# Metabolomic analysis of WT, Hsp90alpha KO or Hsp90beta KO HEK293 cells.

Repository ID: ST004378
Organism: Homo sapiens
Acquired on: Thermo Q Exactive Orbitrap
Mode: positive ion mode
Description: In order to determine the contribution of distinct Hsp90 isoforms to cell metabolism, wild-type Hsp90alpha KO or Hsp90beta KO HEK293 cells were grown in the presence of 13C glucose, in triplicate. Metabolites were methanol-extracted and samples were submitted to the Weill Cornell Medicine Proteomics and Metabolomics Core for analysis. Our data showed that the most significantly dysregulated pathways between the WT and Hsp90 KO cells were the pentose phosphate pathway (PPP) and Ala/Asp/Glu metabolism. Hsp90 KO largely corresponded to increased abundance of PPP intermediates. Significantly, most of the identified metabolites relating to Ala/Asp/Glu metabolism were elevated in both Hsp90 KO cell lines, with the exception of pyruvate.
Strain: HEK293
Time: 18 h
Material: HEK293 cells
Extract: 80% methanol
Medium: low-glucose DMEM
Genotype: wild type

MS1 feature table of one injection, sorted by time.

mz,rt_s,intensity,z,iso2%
116.070,1205,2.3e5,-,-
102.091,1205,2.3e5,-,-
132.102,1205,2.3e5,-,-
125.071,1205,2.2e5,1,12
95.060,1205,2.2e5,-,-
87.055,1205,2.1e5,-,-
75.055,1205,2.1e5,-,-
138.066,1205,1.9e5,-,-
129.102,1205,1.9e5,-,-
180.159,1205,1.8e5,-,-
76.039,1205,1.8e5,-,-
145.097,1205,1.8e5,-,-
142.097,1205,1.8e5,-,-
122.071,1205,1.7e5,-,-
104.070,1205,1.7e5,-,-
115.086,1205,1.6e5,-,-
128.081,1205,1.6e5,-,-
134.071,1205,1.6e5,-,-
114.055,1205,1.6e5,-,-
115.050,1205,1.5e5,-,-
116.082,1205,1.5e5,-,-
80.049,1205,1.5e5,-,-
141.066,1205,1.5e5,-,-
164.118,1205,1.4e5,-,-
118.086,1205,1.4e5,-,-
128.070,1205,1.4e5,-,-
143.106,1205,1.4e5,-,-
118.050,1205,1.4e5,-,-
112.050,1205,1.4e5,-,-
90.055,1205,1.3e5,-,-
139.097,1205,1.3e5,-,-
138.102,1205,1.3e5,-,-
141.091,1205,1.3e5,-,-
97.039,1205,1.3e5,-,-
129.066,1205,1.2e5,-,-
113.107,1205,1.2e5,-,-
111.055,1205,1.2e5,-,-
86.096,1205,1.2e5,-,-
103.050,1205,1.2e5,-,-
144.113,1205,1.2e5,-,-
143.081,1205,1.2e5,-,-
130.086,1205,1.2e5,-,-
120.056,1205,1.2e5,-,-
114.102,1205,1.1e5,-,-
127.111,1205,1.1e5,-,-
154.097,1205,1.1e5,-,-
101.034,1205,1.1e5,-,-
165.077,1205,1.1e5,-,-
129.091,1205,1.1e5,-,-
115.075,1205,1.0e5,-,-
152.082,1205,1.0e5,-,-
144.065,1205,1.0e5,-,-
96.068,1205,1.0e5,-,-
132.065,1205,9.6e4,-,-
72.081,1205,9.4e4,-,-
98.060,1205,9.3e4,-,-
88.039,1205,9.0e4,-,-
142.061,1205,8.9e4,-,-
128.045,1205,8.8e4,-,-
131.081,1205,8.7e4,-,-
127.050,1205,8.7e4,-,-
111.066,1205,8.6e4,-,-
116.107,1205,8.3e4,-,-
113.059,1205,8.3e4,-,-
114.073,1205,8.2e4,-,-
131.118,1205,8.2e4,-,-
133.061,1205,8.0e4,-,-
130.134,1205,7.9e4,-,-
120.065,1205,7.6e4,-,-
139.050,1205,7.4e4,-,-
109.076,1205,7.1e4,-,-
127.075,1205,7.0e4,-,-
72.044,1205,6.9e4,-,-
155.092,1205,6.8e4,-,-
108.081,1205,6.7e4,-,-
117.102,1205,6.7e4,-,-
104.034,1205,6.7e4,-,-
119.081,1205,6.5e4,-,-
90.091,1205,6.3e4,-,-
159.076,1205,6.3e4,-,-
73.076,1205,6.3e4,-,-
148.087,1205,6.2e4,-,-
130.061,1205,6.1e4,-,-
111.117,1205,6.0e4,-,-
71.060,1205,5.9e4,-,-
144.102,1205,5.7e4,-,-
129.054,1205,5.7e4,-,-
112.075,1205,5.6e4,-,-
170.092,1205,5.6e4,-,-
121.063,1205,5.5e4,-,-
155.081,1205,5.5e4,-,-
157.097,1205,5.5e4,-,-
185.092,1205,5.4e4,-,-
169.108,1205,5.4e4,-,-
145.060,1205,5.0e4,-,-
96.044,1205,4.9e4,-,-
141.102,1205,4.8e4,-,-
146.081,1205,4.7e4,-,-
175.097,1205,4.7e4,-,-
79.029,1205,4.7e4,-,-
115.112,1205,4.6e4,-,-
142.086,1205,4.5e4,-,-
125.107,1205,4.5e4,-,-
105.066,1205,4.5e4,-,-
199.001,1205,4.5e4,-,-
171.124,1205,4.3e4,-,-
157.086,1205,4.2e4,-,-
168.113,1205,4.1e4,-,-
146.092,1205,4.0e4,-,-
162.014,1205,3.9e4,-,-
109.101,1205,3.9e4,-,-
108.068,1205,3.9e4,-,-
129.127,1205,3.8e4,-,-
109.063,1205,3.8e4,-,-
200.023,1205,3.8e4,-,-
108.044,1205,3.8e4,-,-
91.050,1205,3.7e4,-,-
125.060,1205,3.7e4,-,-
132.113,1205,3.7e4,-,-
131.053,1205,3.7e4,-,-
115.123,1205,3.6e4,-,-
154.159,1205,3.6e4,-,-
150.090,1205,3.6e4,-,-
142.134,1205,3.5e4,-,-
183.124,1205,3.5e4,-,-
151.061,1205,3.5e4,-,-
143.045,1205,3.4e4,-,-
131.045,1205,3.4e4,-,-
134.045,1205,3.3e4,-,-
171.101,1205,3.3e4,-,-
169.072,1205,3.3e4,-,-
76.076,1205,3.2e4,-,-
192.124,1205,3.2e4,-,-
128.034,1205,3.2e4,-,-
160.060,1205,3.1e4,-,-
159.065,1205,3.1e4,-,-
173.139,1205,3.1e4,-,-
116.058,1205,3.1e4,-,-
146.128,1205,3.0e4,-,-
127.097,1205,3.0e4,-,-
143.070,1205,3.0e4,-,-
171.087,1205,3.0e4,-,-
127.061,1205,3.0e4,-,-
185.139,1205,3.0e4,-,-
159.101,1205,3.0e4,-,-
131.070,1205,2.9e4,-,-
122.096,1205,2.9e4,-,-
74.096,1207,1.7e5,-,-
181.028,1207,9.1e4,-,-
144.076,1207,7.0e4,-,-
211.131,1207,3.0e4,-,-
130.097,1209,2.9e5,-,-
155.129,1209,5.9e4,-,-
169.144,1209,5.9e4,-,-
154.133,1209,4.2e4,-,-
155.106,1209,3.8e4,-,-
153.066,1209,3.5e4,-,-
169.097,1209,3.3e4,-,-
151.098,1211,2.0e5,-,-
140.002,1211,1.2e5,-,-
137.094,1211,1.0e5,-,-
150.102,1211,7.2e4,-,-
149.023,1211,6.9e4,-,-
181.108,1211,4.2e4,-,-
154.977,1211,3.0e4,-,-
171.138,1211,2.9e4,-,-
221.103,1212,5.7e4,-,-
140.058,1212,5.4e4,-,-
259.190,1212,5.0e4,-,-
139.111,1212,4.5e4,-,-
123.095,1212,4.1e4,-,-
74.144,1212,4.0e4,-,-
74.146,1212,3.9e4,-,-
127.039,1212,3.9e4,-,-
219.135,1212,3.7e4,-,-
153.089,1213,3.4e5,-,-
152.105,1213,3.3e5,-,-
158.154,1213,2.9e5,-,-
153.077,1213,2.7e5,-,-
391.283,1213,2.5e5,1,-
195.087,1213,2.5e5,-,-
124.051,1213,2.1e5,-,-
195.135,1213,2.1e5,-,-
403.232,1213,2.0e5,1,-
170.096,1213,1.7e5,-,-
199.169,1213,1.6e5,-,-
171.149,1213,1.5e5,-,-
239.113,1213,1.2e5,-,-
197.103,1213,1.1e5,-,-
156.113,1213,1.1e5,-,-
164.136,1213,1.1e5,-,-
157.060,1213,1.1e5,-,-
126.055,1213,9.8e4,-,-
238.129,1213,9.8e4,-,-
329.004,1213,9.7e4,-,-
108.055,1213,9.4e4,-,-
197.153,1213,9.2e4,-,-
136.076,1213,8.8e4,-,-
327.007,1213,8.5e4,-,-
220.082,1213,7.9e4,-,-
